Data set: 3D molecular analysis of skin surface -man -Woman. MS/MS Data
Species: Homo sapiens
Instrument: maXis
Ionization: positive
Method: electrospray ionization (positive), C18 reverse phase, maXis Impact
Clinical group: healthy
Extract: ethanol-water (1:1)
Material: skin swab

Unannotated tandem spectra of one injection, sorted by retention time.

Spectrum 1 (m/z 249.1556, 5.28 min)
m/z 121.9892|35.51  140.9504|35.51  155.0142|36.47  163.1080|12.15  170.0061|30.84  189.0624|43.94  199.1006|43.94  205.1410|40.21  229.2097|35.51  243.7694|28.04  247.0796|100.00

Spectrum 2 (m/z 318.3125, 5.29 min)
m/z 96.0805|75.47  120.9934|92.46  125.8326|79.26  137.0603|79.26  146.1264|66.06  149.1368|83.06  157.0901|77.39  205.0983|75.47  214.9787|75.47  216.0685|77.39  221.0967|81.13  239.0633|69.80  239.2664|100.00  261.1454|81.13  264.2645|88.72  265.2521|83.06  269.1492|94.39  270.1263|94.39  273.1080|88.72  282.2736|100.00  294.1588|100.00  316.2885|69.80

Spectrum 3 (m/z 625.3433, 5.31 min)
m/z 143.1088|78.80  160.1153|69.70  169.2004|89.43  171.1032|89.43  209.1167|80.30  227.0609|80.30  243.1208|77.30  246.0214|78.80  290.1555|84.87  310.2336|80.30  337.1535|100.00  358.1306|71.23  359.2500|69.70  407.1516|71.23  417.2427|93.93  437.1961|72.73  437.2594|75.80  444.1905|77.30  456.2289|78.80  506.3412|81.80  603.9994|75.80  606.3934|80.30

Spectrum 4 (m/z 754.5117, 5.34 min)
m/z 121.1073|16.55  135.0012|15.84  215.1073|15.49  289.9417|16.91  307.1988|16.55  319.1015|16.20  371.2987|17.25  375.1626|15.84  390.1497|16.91  437.1943|100.00  437.3048|16.55  438.2000|30.27  459.2557|16.20  479.3012|15.84  525.2368|20.78  640.3964|18.31  710.3585|15.84  710.4487|16.91  744.9602|23.24  751.1925|16.20  751.3802|22.89  752.4099|16.20

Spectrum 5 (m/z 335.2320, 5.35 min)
m/z 128.1110|62.30  128.9571|62.30  161.0786|44.26  207.9067|100.00  212.1955|78.69  214.0782|68.83  244.9922|13.11  245.1387|60.63  263.2595|40.97  276.0428|52.45  277.0323|52.45  277.2609|26.23  308.1658|90.13  315.2914|73.73  317.2096|73.73  318.9985|47.52  325.6691|78.69  327.1972|18.03  328.1519|50.81  333.2075|68.83

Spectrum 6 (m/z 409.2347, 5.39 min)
m/z 113.0466|69.89  145.0964|72.28  175.1065|59.02  198.0885|55.43  226.1382|67.45  231.2331|71.09  237.0462|55.43  243.1052|48.18  245.0765|80.71  246.0838|44.57  249.1464|49.40  269.0255|62.66  278.0536|54.19  285.9336|69.89  353.2364|48.18  364.2690|51.79  381.8649|56.63  388.7558|59.02  390.3151|51.79  393.1866|56.63  407.2439|100.00  407.3643|46.98

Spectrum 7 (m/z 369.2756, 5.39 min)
m/z 96.0514|18.38  105.0389|22.42  111.0789|21.08  116.0708|15.70  207.0697|21.97  211.1996|16.59  214.8390|18.38  245.1325|17.93  255.9395|25.12  261.1039|15.70  268.2634|100.00  269.2018|21.08  269.2737|22.42  275.2004|14.79  283.1406|16.59  308.2009|15.25  334.1783|27.34  346.2026|18.38  355.1802|17.93  356.2184|21.97  367.1783|18.38  367.2469|50.68

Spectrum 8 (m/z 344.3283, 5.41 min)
m/z 141.0899|11.48  149.1272|10.64  199.1148|12.94  201.8594|9.39  219.2101|11.27  225.2214|8.98  276.2715|8.98  278.2848|25.27  279.2128|8.14  279.2878|17.11  285.1465|10.64  289.2746|10.02  291.2597|16.70  299.1221|10.02  301.1079|12.11  308.2943|100.00  309.2979|36.52  311.0969|9.39  326.1721|13.37  326.3061|21.51  329.1693|8.56  342.2002|9.39

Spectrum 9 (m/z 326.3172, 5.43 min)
m/z 108.0791|38.67  218.1124|38.67  219.1129|59.42  226.8299|30.20  236.1003|56.59  237.2362|70.75  248.2049|32.08  252.9048|46.22  263.0820|44.34  266.1769|36.79  267.2136|33.96  267.2689|57.57  271.2037|52.83  285.2790|94.34  286.2858|51.90  287.1462|39.62  291.1393|33.96  291.2038|40.58  306.2405|36.79  308.3017|100.00  310.8407|33.01  323.2173|46.22

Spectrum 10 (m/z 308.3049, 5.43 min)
m/z 91.0548|74.26  95.0534|69.72  116.9454|56.06  125.0993|77.30  139.1136|63.63  142.9376|78.83  174.1256|48.48  175.1170|43.94  193.1230|42.42  239.1127|59.10  253.1865|74.26  264.1903|36.37  268.1905|68.20  280.1247|54.57  281.2183|60.62  283.1204|53.05  289.1934|45.47  290.1960|69.72  291.1916|100.00  292.2045|69.72

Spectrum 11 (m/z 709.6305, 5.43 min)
m/z 143.1182|28.83  167.1100|27.61  209.1137|26.39  210.0587|34.35  210.1625|27.61  244.2297|28.22  245.1387|41.72  247.1682|35.57  285.1533|27.00  300.1314|28.22  325.1666|27.00  359.2310|28.83  365.1468|31.30  365.2305|29.44  366.2959|100.00  407.0710|27.61  422.3204|32.52  433.9281|28.83  491.7636|30.05  603.3194|33.74  672.4244|28.83  694.4640|29.44

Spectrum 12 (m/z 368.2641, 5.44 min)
m/z 109.0288|16.08  137.1326|23.12  164.0294|21.11  183.1713|26.12  191.0572|19.09  210.9509|20.10  245.1605|17.09  256.0095|15.08  259.1683|16.08  260.1078|19.59  268.2581|40.70  275.1871|23.12  276.0924|17.59  283.1505|16.08  283.7570|28.64  304.1996|21.11  308.2742|18.09  325.2060|24.12  329.9027|20.61  349.2306|21.11  366.2957|100.00  366.3571|19.09

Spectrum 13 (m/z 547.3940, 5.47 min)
m/z 105.0755|63.17  190.1368|67.14  191.1067|55.27  243.1548|56.59  267.1518|63.17  275.1310|65.79  275.2036|61.86  295.1531|72.38  303.6757|61.86  319.1799|59.21  331.1872|67.14  343.2170|60.55  345.2478|64.48  362.2321|68.41  369.2200|55.27  371.1685|55.27  409.2019|63.17  411.2777|56.59  431.2294|59.21  449.2393|65.79  526.9944|64.48  545.3359|100.00

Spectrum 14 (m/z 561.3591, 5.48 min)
m/z 125.0749|34.23  147.8154|29.53  161.1353|30.88  201.1221|28.85  214.9527|30.88  247.1432|32.87  263.1627|27.51  289.1393|34.23  306.2196|28.85  314.1758|34.23  335.2194|29.53  347.2215|30.19  447.3001|32.87  470.1826|30.88  482.1550|28.85  505.3310|43.63  512.6657|29.53  535.3004|27.51  544.3213|34.89  545.2968|40.25  559.3027|100.00  559.3420|57.04

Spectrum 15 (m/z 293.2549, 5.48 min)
m/z 147.1290|29.48  160.1406|100.00  176.0162|40.01  199.0503|61.07  211.1012|62.11  211.9521|33.69  248.9705|32.63  257.1762|21.06  262.1339|57.91  268.0275|45.28  271.1480|58.95  273.2250|84.25  275.1970|33.69  277.2182|43.16  278.2128|55.79  283.1874|36.85  283.7939|32.63  286.2263|27.38  291.1495|32.63

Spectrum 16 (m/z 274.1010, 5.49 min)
m/z 96.0832|20.79  139.1346|100.00  140.1415|20.00  146.1198|19.60  151.1046|19.21  160.1076|19.60  167.1047|20.00  172.1130|16.08  176.9678|18.82  191.0488|19.21  193.9673|17.26  196.1269|20.79  196.9164|25.10  202.1082|18.43  210.0845|15.69  212.0708|16.86  215.1481|19.60  229.0923|16.86  241.0830|21.18  258.2495|16.47  272.1996|19.21  272.2960|17.26

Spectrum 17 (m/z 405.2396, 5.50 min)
m/z 96.0805|62.67  135.0005|66.67  139.0807|68.04  161.0962|57.35  169.1225|46.67  173.0242|65.34  209.0876|50.69  217.0056|76.03  237.0828|72.04  265.0707|46.67  279.1195|100.00  291.1153|64.00  323.2278|53.35  331.2050|53.35  345.2092|70.71  347.1731|48.03  357.1780|66.67  381.8646|57.35  394.1733|64.00  398.2137|70.71  403.2053|50.69  403.2453|57.35

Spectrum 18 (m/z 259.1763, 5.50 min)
m/z 98.1318|64.43  111.1124|76.29  127.9083|42.38  149.1344|69.52  159.1421|77.98  160.9926|61.05  166.2132|61.05  182.1625|71.21  191.0323|100.00  191.0818|69.52  197.0980|16.96  205.1610|33.91  226.8777|8.48  238.2118|44.07  238.9495|62.74  253.1072|23.73  257.0937|54.23  257.2558|100.00  257.3197|57.62

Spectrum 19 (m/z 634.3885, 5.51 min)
m/z 121.1029|46.78  191.0625|34.67  205.1353|37.08  232.1477|37.08  237.1042|41.14  251.1259|45.17  261.9694|34.67  337.1029|100.00  374.7309|45.17  389.1911|47.58  481.2680|37.08  501.1281|41.14  519.3199|41.14  548.7827|41.94  559.3270|45.97  566.1303|35.47  588.1981|41.94  590.2947|43.55  594.2176|43.55  613.0315|41.94  617.3654|35.47  631.3433|54.83

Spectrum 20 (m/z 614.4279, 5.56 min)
m/z 164.0752|64.21  187.0892|60.50  259.1425|55.57  261.1518|53.08  282.2780|100.00  283.2843|72.85  297.1358|53.08  300.2903|79.00  301.1491|64.21  316.9862|56.79  337.1021|71.58  338.0636|60.50  343.1283|54.30  353.2135|51.86  387.2853|65.43  439.2709|65.43  458.2070|59.28  487.2545|56.79  531.3246|56.79  581.3163|53.08  595.3921|60.50  611.4409|62.94

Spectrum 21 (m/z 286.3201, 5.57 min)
m/z 102.0922|93.14  129.0973|75.88  129.9534|100.00  156.1761|68.95  158.9740|94.84  167.0508|51.73  191.1094|100.00  219.0157|72.42  223.8098|53.47  225.1486|75.88  226.9918|67.26  242.2774|60.36  246.9743|77.58  247.2089|67.26  257.2464|81.05  266.0665|70.69  266.2516|72.42  284.2961|86.21

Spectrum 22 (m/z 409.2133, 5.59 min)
m/z 92.0087|54.24  96.1098|55.42  101.0592|56.64  145.1059|65.08  153.0902|62.67  194.2502|51.83  257.1442|62.67  272.8284|43.40  279.2393|50.61  284.2264|38.55  323.1850|53.02  326.2044|53.02  329.1620|50.61  348.1714|56.64  366.1666|100.00  371.6632|63.85  372.3195|68.70  373.6724|59.05  394.7348|59.05  397.2574|45.80  407.2155|50.61  407.2433|59.05

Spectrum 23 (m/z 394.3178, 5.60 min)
m/z 93.0462|65.50  104.0093|84.53  110.0721|79.35  111.8689|70.68  132.1610|67.25  149.0932|75.86  156.0717|60.36  157.0802|100.00  193.0815|70.68  253.0567|55.18  263.0690|68.99  275.7552|58.64  307.1884|89.64  308.3021|96.57  311.1227|75.86  341.1150|58.64  348.0043|62.07  350.1981|91.39  352.1598|72.43  360.2614|63.82  373.1494|82.78  387.6968|94.82

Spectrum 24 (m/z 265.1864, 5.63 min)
m/z 121.1030|98.00  127.1129|82.00  146.0809|64.00  146.1097|52.00  146.1314|80.00  153.0927|74.00  160.1279|90.00  162.1412|90.00  186.9724|84.00  189.1201|74.00  191.1095|72.00  203.1821|80.00  221.1118|82.00  221.1532|90.00  246.2087|62.00  247.2340|100.00  250.1495|22.00  263.1660|76.00

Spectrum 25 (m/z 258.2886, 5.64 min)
m/z 84.0693|93.36  85.8688|69.99  95.0903|76.69  126.0249|91.66  155.1012|74.99  179.1829|80.03  181.1516|93.36  195.0945|41.66  205.0074|98.35  209.1886|80.03  213.9095|53.35  214.1017|38.34  219.1395|55.02  219.2220|83.32  220.1187|100.00  239.8797|55.02  256.2963|78.33

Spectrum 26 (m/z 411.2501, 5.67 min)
m/z 99.0408|75.83  133.1030|75.83  146.0592|70.66  148.1131|74.13  179.1721|65.48  241.0924|100.00  249.1871|72.39  275.1937|79.31  277.1051|68.96  282.2738|84.48  289.1257|68.96  301.0733|93.05  311.1249|81.00  343.1321|67.22  361.2101|86.18  367.2527|74.13  374.6926|79.31  378.4540|79.31  392.6538|72.39  393.2692|70.66  396.1595|75.83  409.2420|65.48

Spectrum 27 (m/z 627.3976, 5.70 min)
m/z 227.0517|54.75  227.1260|100.00  241.1572|51.59  317.1209|49.49  362.9026|52.64  372.2004|49.49  397.2018|53.70  415.2316|90.50  439.2087|54.75  443.2649|51.59  531.4258|49.49  579.3461|54.75  580.2374|54.75  580.7265|63.16  600.1753|56.85  608.3939|60.01  609.3614|100.00  618.7706|55.80  625.3285|49.49  625.3461|82.09  625.4049|50.54  627.4016|76.86

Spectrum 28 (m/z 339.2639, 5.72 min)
m/z 152.1044|27.73  161.1317|33.54  226.2189|28.39  229.1859|29.69  234.1078|34.20  249.2218|22.58  251.1230|23.88  263.2079|32.25  281.1582|25.17  282.2839|32.91  294.2717|22.58  299.1644|100.00  300.1775|25.17  316.0871|27.73  317.1782|77.44  320.3899|34.84  321.2454|23.88  322.2985|35.47  324.2915|25.81  337.1024|89.01  337.2045|24.51  337.2378|27.10

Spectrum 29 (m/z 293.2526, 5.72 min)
m/z 93.0789|40.64  95.0903|57.31  99.0804|43.76  142.1224|44.81  145.1035|46.88  160.1355|96.93  161.1392|50.00  163.1132|56.28  215.0373|42.71  219.1747|47.95  223.1345|37.52  231.2089|44.81  237.1473|45.86  239.1158|54.19  258.1921|40.64  258.9985|59.40  260.2844|63.55  270.1527|37.52  275.1970|50.00  277.2245|44.81  291.1562|38.55  291.1922|100.00

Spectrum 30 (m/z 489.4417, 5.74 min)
m/z 125.0928|47.17  135.0040|35.77  165.1248|42.29  171.1058|45.53  181.1328|39.04  184.0799|34.96  208.1589|100.00  209.0851|41.48  235.0406|39.85  283.2718|36.60  283.2981|34.96  331.1874|39.04  357.1973|34.96  387.6620|43.92  424.1960|35.77  429.0298|44.73  451.1254|38.21  451.3030|34.96  453.3515|47.17  469.1651|41.48  487.2834|64.26  487.4287|42.29

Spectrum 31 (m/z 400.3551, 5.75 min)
m/z 95.0865|15.06  106.0755|20.86  132.0948|16.22  137.0092|16.61  137.1024|14.67  140.1437|26.26  173.8396|14.67  192.1482|17.37  203.1112|16.99  243.3071|16.61  254.2486|15.45  281.2450|100.00  282.2517|41.31  293.1736|16.22  313.2033|17.77  319.1304|14.67  333.2623|18.92  343.1436|19.69  358.2173|16.99  365.1889|26.64  368.2072|17.77  383.2314|26.26

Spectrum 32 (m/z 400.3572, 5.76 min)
m/z 91.0568|12.13  119.0141|14.44  128.9550|11.85  133.0871|12.13  168.0737|11.56  211.1361|13.87  229.2644|12.13  261.0697|15.02  264.8962|12.42  279.1001|13.29  281.1452|13.01  281.2482|100.00  283.2513|13.29  283.2797|18.20  321.1280|14.44  325.1813|20.51  344.1656|12.42  362.1643|12.71  364.3263|13.01  375.9924|13.29  381.3093|12.71  398.3574|12.42

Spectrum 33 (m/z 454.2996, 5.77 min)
m/z 122.1060|35.72  219.0954|26.20  232.1269|25.00  251.1800|22.02  255.2305|100.00  264.2003|25.00  301.1911|25.00  315.1187|22.02  337.1082|28.56  337.1664|21.42  359.2314|22.62  371.1612|32.74  383.2236|33.94  416.2776|23.80  421.2868|26.20  430.1189|25.59  432.1354|23.80  432.4084|27.39  437.3429|23.22  451.3031|25.00  452.2396|22.62  452.3108|30.35

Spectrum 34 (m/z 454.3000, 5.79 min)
m/z 197.1289|47.41  219.9622|49.47  241.1389|48.46  255.2327|100.00  256.2357|48.46  265.1497|52.55  294.1489|43.31  308.2988|50.53  339.1773|49.47  351.0704|45.34  356.1336|48.46  369.1241|43.31  371.1610|40.19  372.1739|42.26  373.7574|41.23  374.3400|48.46  401.3059|41.23  406.6939|42.26  409.3470|46.39  439.2925|43.31  452.3011|42.26  452.3308|96.92

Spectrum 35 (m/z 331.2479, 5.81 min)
m/z 95.0476|48.41  98.9874|34.74  110.0953|49.46  132.0993|44.19  157.1252|49.46  163.1539|46.30  179.0337|30.52  181.0283|55.76  203.1849|49.46  245.1543|53.65  269.2344|33.68  271.2070|95.79  272.2010|76.82  275.1443|22.10  288.1183|32.63  296.2072|59.97  313.1815|45.25  315.2103|38.95  316.1792|25.26  329.1730|31.58  329.2131|100.00  329.2705|39.98

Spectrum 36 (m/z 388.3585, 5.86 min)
m/z 95.0844|15.02  145.0723|12.18  152.8982|18.98  184.1016|13.60  193.1202|11.90  201.0656|9.63  225.0410|14.17  261.1037|14.17  267.0834|9.63  269.2476|100.00  270.2510|25.50  281.1848|9.63  310.2480|11.62  318.1673|10.48  347.1917|12.18  352.1261|10.20  353.2025|14.17  356.2309|15.02  375.2205|15.30  384.1977|11.62  386.0763|10.48  386.3312|24.66

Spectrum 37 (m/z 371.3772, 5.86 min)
m/z 81.0352|24.55  147.1145|22.75  161.1266|25.15  188.1524|40.72  209.1194|30.54  233.9646|25.76  250.1084|32.93  269.2659|55.08  282.2798|100.00  283.2856|25.15  293.1767|31.74  294.2169|29.35  299.1186|28.15  299.2390|31.13  324.1588|26.34  329.0501|28.15  335.2630|25.76  335.3213|29.35  338.2467|26.95  347.1695|24.55  351.1559|23.95  369.3466|23.35

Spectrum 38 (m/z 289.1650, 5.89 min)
m/z 123.0114|70.16  139.1395|91.21  141.0711|80.70  146.1190|78.91  159.0117|61.40  173.0585|61.40  198.1305|89.49  207.1786|82.41  224.1107|59.65  233.0921|68.41  235.2114|87.70  249.1433|59.65  249.1842|57.90  254.2041|82.41  264.7892|40.35  265.2136|100.00  273.2264|68.41  287.1902|78.91

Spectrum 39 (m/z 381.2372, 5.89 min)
m/z 102.0902|33.32  116.0540|90.72  127.1152|100.00  127.1713|29.62  152.1143|59.24  155.0491|51.84  163.0700|57.40  169.1072|75.92  178.1640|74.04  201.0770|55.52  221.1059|94.40  250.1149|77.76  279.1065|70.36  281.1283|88.88  291.1530|46.28  305.2037|59.24  312.1228|66.64  336.2515|70.36  363.2594|55.52  365.2459|68.48  379.2406|72.20  379.2793|83.28

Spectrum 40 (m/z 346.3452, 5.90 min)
m/z 107.1400|44.14  135.1197|48.62  171.0981|36.94  187.7735|52.24  207.2132|33.32  219.2284|38.73  230.8764|45.04  238.1600|50.43  255.2430|35.13  256.2359|35.13  283.3251|34.22  289.1416|49.53  291.2789|36.03  308.1383|45.95  310.3131|62.16  312.3130|36.94  327.1981|63.97  328.1992|36.94  328.3163|100.00  341.2809|37.82  343.0884|45.95  344.3133|53.15

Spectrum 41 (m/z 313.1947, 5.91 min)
m/z 90.0513|77.19  95.0283|100.00  95.0865|63.16  105.0349|66.67  113.0488|87.71  131.0494|66.67  133.1032|68.40  176.1590|100.00  193.1233|85.97  197.1123|87.71  200.2062|73.68  211.2085|85.97  244.1056|70.17  253.2249|78.92  259.0789|80.69  277.2116|84.24  278.1036|94.72  295.1808|77.19  297.3079|78.92  306.7426|92.99  311.1991|70.17  311.2553|92.99

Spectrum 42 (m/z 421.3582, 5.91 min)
m/z 146.0377|58.43  165.0891|71.39  179.1058|28.56  225.1250|55.84  278.1799|40.26  291.2212|53.25  309.1663|50.63  317.1427|53.25  319.2301|37.66  323.2070|79.20  325.2603|54.53  359.2390|50.63  376.9964|40.26  377.2206|37.66  384.1944|81.82  386.2372|32.45  387.7876|38.95  401.2464|53.25  406.3291|46.75  415.2105|72.71  418.3918|50.63  419.2504|100.00

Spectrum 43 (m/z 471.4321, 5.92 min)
m/z 96.0222|44.97  137.0978|41.09  160.1255|41.87  177.1615|35.67  180.1006|39.53  221.2008|43.41  222.9743|39.53  258.9914|45.73  296.2931|38.77  351.1288|100.00  369.1440|57.37  376.1854|40.31  387.1563|45.73  394.2373|58.15  405.1612|42.63  410.1632|36.43  411.1693|52.73  412.1788|38.77  424.1675|39.53  428.1802|59.67  451.1836|39.53  469.2921|36.43

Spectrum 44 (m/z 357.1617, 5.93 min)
m/z 212.8255|21.03  240.9013|14.40  255.2399|14.03  268.1355|15.50  269.2498|32.49  277.2581|15.50  296.2977|100.00  296.3446|18.09  297.3024|19.56  309.1104|15.13  311.8596|21.77  313.1753|14.76  314.1843|45.78  315.1807|15.87  317.1960|14.03  322.3097|20.30  323.1642|21.03  332.1924|14.03  334.2042|15.87  338.3400|29.89  339.3469|14.40  355.3706|23.99

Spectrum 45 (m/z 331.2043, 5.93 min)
m/z 76.9464|26.16  99.0628|27.70  154.9032|30.77  213.0520|23.84  218.8717|28.46  237.2151|29.22  237.8838|23.08  240.8921|32.30  248.0799|33.85  249.2222|26.16  249.9831|42.32  253.2091|17.69  260.2496|31.54  289.1502|60.78  295.2596|20.77  301.7580|22.30  313.1805|100.00  313.6722|40.01  314.1874|27.70  314.3175|20.77  329.1699|28.46  329.1941|50.76

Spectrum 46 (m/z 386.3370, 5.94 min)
m/z 109.0310|16.92  109.0996|13.16  179.1378|18.42  199.0618|16.16  222.7427|14.66  255.2307|99.27  255.2685|21.42  256.0290|12.78  256.2372|15.42  269.2502|100.00  270.2487|16.54  273.8489|12.78  282.2693|17.66  297.2806|16.92  309.2364|13.90  327.2022|14.28  345.1781|16.92  349.0564|15.42  367.1848|16.16  371.1500|14.66  383.6837|15.04  384.3616|13.54

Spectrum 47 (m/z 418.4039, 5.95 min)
m/z 105.0696|57.67  156.9907|58.98  167.0357|52.54  293.0377|50.00  296.1611|62.83  306.8543|34.61  307.0984|53.85  310.9255|47.42  312.3315|100.00  317.1890|69.22  339.2584|34.61  352.1605|38.44  357.1534|71.77  364.2582|66.64  380.1602|60.25  385.2134|46.15  401.2586|37.17  401.9446|51.27  408.0240|53.85  408.1406|43.57  414.1530|66.64  416.3470|64.10

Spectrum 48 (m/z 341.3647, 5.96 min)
m/z 98.9836|69.84  106.0511|77.82  152.0703|60.33  196.1469|84.15  222.2143|53.99  238.0558|77.82  255.2368|87.32  263.1083|100.00  281.1688|47.62  291.1942|47.62  296.2830|53.99  297.2944|53.99  303.2222|74.65

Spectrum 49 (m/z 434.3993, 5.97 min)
m/z 205.8177|56.01  210.9224|57.32  223.1409|57.32  233.1440|79.98  235.1629|64.01  253.9285|58.64  336.6974|74.66  337.2819|69.34  349.1369|87.99  350.1320|56.01  350.1691|75.98  352.1183|64.01  355.1920|62.65  367.1353|66.65  367.3222|62.65  368.1465|100.00  375.2329|60.01  387.1571|77.34  392.1497|58.64  407.1642|62.65  418.7870|70.65  428.1773|58.64

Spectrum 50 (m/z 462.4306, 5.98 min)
m/z 122.0907|71.64  122.9851|64.16  128.9528|61.17  178.0925|67.15  191.1014|77.57  209.0881|68.65  250.1844|59.68  272.1784|91.03  281.2487|70.14  284.0022|56.69  303.2393|86.54  338.1558|70.14  353.1619|65.66  365.2462|58.18  399.1682|56.69  403.6538|100.00  409.3313|61.17  414.2014|62.67  419.3000|82.06  430.1685|74.58  460.1355|61.17  460.4258|67.15

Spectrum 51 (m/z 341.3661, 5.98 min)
m/z 105.0716|69.81  111.0770|100.00  149.0226|80.92  154.1782|50.77  191.0904|76.16  222.1579|68.23  228.0938|72.99  241.9526|66.64  255.2334|71.40  261.2617|69.81  265.1004|82.51  279.1966|77.75  281.1720|66.64  296.3094|82.51  297.2874|74.57  306.0320|49.19  307.0947|60.29  318.8995|79.33  327.0739|63.47  339.2142|96.83  339.3132|60.29  339.3608|68.23

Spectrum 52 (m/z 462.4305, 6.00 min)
m/z 113.1354|89.48  146.1362|82.45  176.1191|73.70  195.0999|75.41  211.0318|70.15  221.1472|91.26  235.1350|100.00  235.1625|70.15  253.2150|70.15  267.1778|78.96  287.9865|94.74  293.1632|80.67  321.2382|91.26  327.2081|77.19  343.7223|80.67  357.1406|75.41  363.1265|70.15  396.2585|87.71  424.1956|73.70  435.2150|87.71  460.3262|82.45  460.3610|91.26

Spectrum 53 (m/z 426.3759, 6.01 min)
m/z 109.0641|58.83  132.1015|73.51  137.0953|60.28  151.1536|77.94  171.1005|72.06  177.1295|77.94  227.0730|91.13  241.0801|77.94  305.1444|64.68  307.2766|70.56  308.2637|73.51  308.2904|73.51  311.2338|63.23  335.1647|64.68  357.1631|77.94  368.3100|66.17  376.2235|61.73  392.1493|77.94  410.1726|64.68  420.7106|57.34  424.2899|67.62  424.3370|100.00

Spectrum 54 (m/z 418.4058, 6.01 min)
m/z 110.9028|48.82  123.0820|48.82  173.9077|47.65  177.0844|60.71  199.0503|52.39  213.0749|67.86  281.7993|52.39  281.8260|47.65  294.3194|48.82  307.1536|59.54  312.3324|45.25  313.3298|40.50  319.9447|54.79  345.2071|58.36  351.1522|57.14  351.2902|59.54  356.3492|51.22  357.1577|40.50  382.3199|57.14  406.1761|100.00  415.7251|59.54  416.3419|39.29

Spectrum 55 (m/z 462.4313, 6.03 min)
m/z 118.0779|62.14  132.1063|60.62  139.0736|65.14  143.0967|84.86  148.9012|68.19  167.0121|63.66  206.9751|60.62  239.0757|62.14  253.0186|86.42  291.1595|90.94  294.1725|65.14  312.3617|71.23  334.7712|100.00  369.1734|74.24  387.1523|74.24  402.1670|66.67  403.2493|68.19  407.7054|68.19  444.2109|68.19  445.2854|69.71  460.3575|69.71  460.3942|74.24

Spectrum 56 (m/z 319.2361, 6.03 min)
m/z 113.0655|57.72  165.9209|36.55  185.1402|46.15  199.1176|43.28  234.8481|14.43  247.0148|58.63  281.0680|25.00  299.3086|39.43  301.2141|100.00  302.2177|46.15  305.3216|28.86  317.1599|34.62  317.2024|26.92  317.2944|42.31

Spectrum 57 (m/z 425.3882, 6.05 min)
m/z 104.9125|12.28  107.0863|12.28  145.0964|13.78  157.0204|11.03  194.1089|12.28  227.9764|13.54  235.1626|10.28  273.2331|11.28  283.2110|14.04  296.8275|11.28  307.2575|12.78  308.2953|12.78  316.1439|14.54  322.2415|12.78  322.3109|100.00  323.3156|20.30  330.1632|14.28  355.1465|12.28  364.7022|11.53  365.1432|10.78  407.2720|11.03  423.3192|18.54

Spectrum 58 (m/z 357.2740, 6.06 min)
m/z 95.0826|41.72  107.0637|41.72  109.1099|39.98  139.8540|48.69  155.1185|39.98  160.0851|44.35  163.0777|38.26  171.9685|38.26  245.2230|38.26  258.1538|42.60  269.2463|100.00  270.1006|39.12  270.2559|48.69  296.2893|96.52  297.3096|45.20  321.2848|46.94  322.3344|40.86  338.3312|56.51  351.1375|43.46  355.2216|46.94  355.3716|72.13  355.4060|47.80

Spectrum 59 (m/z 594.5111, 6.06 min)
m/z 130.0647|66.65  145.0556|61.35  145.0964|57.33  201.0235|69.33  214.1453|57.33  278.1366|69.33  295.1567|58.67  297.2013|62.66  305.1550|59.98  338.2667|63.97  347.2031|55.99  424.3065|58.67  444.4021|59.98  518.4771|68.02  524.0521|100.00  532.4595|57.33  533.3732|55.99  575.3825|59.98  577.3174|55.99  578.3412|61.35  591.3741|85.29  592.3627|59.98

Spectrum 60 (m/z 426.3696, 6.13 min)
m/z 121.1007|28.25  135.1171|24.29  201.1643|22.60  228.0963|29.93  232.1233|25.98  248.0354|25.42  272.9991|22.60  291.9375|25.42  300.2208|23.73  302.6706|22.60  307.2661|36.72  322.3084|68.36  322.9809|24.85  323.3135|100.00  324.2877|24.29  334.6619|23.73  336.2255|24.29  369.1313|21.47  369.1580|23.73  379.3292|23.17  405.7748|26.56  424.2813|30.52

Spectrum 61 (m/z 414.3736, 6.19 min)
m/z 113.9774|49.46  118.0845|43.01  127.0749|61.29  127.1130|40.86  129.1064|58.06  132.1039|62.37  133.0893|48.39  158.0621|48.39  183.7995|54.84  205.1556|39.78  257.0934|41.94  281.2559|91.40  295.2663|56.99  296.2283|46.24  299.0776|44.09  316.8804|46.24  353.2365|56.99  372.1628|52.69  373.1921|100.00  378.2493|45.16  385.2052|58.06  412.2149|47.31

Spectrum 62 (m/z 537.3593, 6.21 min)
m/z 144.0699|46.39  165.1147|41.22  209.0506|54.64  213.1216|42.25  227.1270|43.28  245.1314|87.61  261.1748|46.39  267.1749|42.25  282.1739|51.52  309.2012|43.28  311.2236|55.66  340.2669|49.47  365.1404|49.47  366.1404|80.40  369.0364|42.25  401.1706|48.44  438.2381|43.28  462.1696|52.55  479.2714|45.36  528.3115|50.49  535.2827|51.52  535.3206|100.00

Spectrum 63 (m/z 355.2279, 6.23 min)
m/z 107.0725|100.00  108.0728|49.41  124.9882|43.52  139.1724|71.76  169.1953|48.25  173.0298|55.29  209.0649|70.57  209.1513|47.06  227.1270|49.41  235.1627|47.06  246.1276|49.41  247.1152|49.41  254.1249|51.75  269.3130|57.67  294.1046|52.94  295.2217|78.83  296.2927|50.59  310.3114|49.41  346.0472|61.18  346.1287|55.29  353.2216|45.87  353.3039|48.25
